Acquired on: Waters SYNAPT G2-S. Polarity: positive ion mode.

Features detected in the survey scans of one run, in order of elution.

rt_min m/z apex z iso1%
11.51 437.469 3.7e2 - -
11.53 214.915 2.6e2 - -
11.53 72.937 2.6e2 - -
11.53 104.008 2.5e2 - -
11.53 131.929 2.9e2 - -
11.53 126.970 2.9e2 - -
11.53 437.472 2.5e2 - -
11.55 513.232 3.0e2 - -
11.55 285.296 2.5e2 - -
11.55 604.316 2.6e2 - -
11.56 621.323 2.3e2 - -
11.56 133.928 2.7e2 - -
11.58 141.982 2.9e2 - -
11.58 214.916 2.4e2 - -
11.59 139.987 4.1e2 - -
11.59 513.234 2.9e2 - -
11.59 297.920 2.7e2 - -
11.60 411.013 3.8e2 2 38
11.61 136.061 2.4e2 - -
11.61 131.929 3.2e2 - -
11.61 135.927 2.5e2 - -
11.63 603.307 2.7e2 - -
11.63 100.956 3.1e2 - -
11.64 171.149 2.4e2 - -
11.64 341.090 2.3e2 - -
11.65 604.323 2.2e2 - -
11.65 179.061 2.1e2 - -
11.68 437.469 2.7e2 - -
11.68 230.887 2.6e2 - -
11.68 621.332 2.3e2 1 58
11.70 513.230 2.9e2 - -
11.71 350.249 2.2e2 - -
11.73 604.318 2.5e2 - -
11.73 821.027 2.2e2 - -
11.73 285.294 3.6e2 - -
11.74 299.916 3.1e2 - -
11.75 141.958 2.7e2 - -
11.75 141.982 2.4e2 - -
11.75 171.149 2.5e2 - -
11.76 418.908 3.0e2 - -
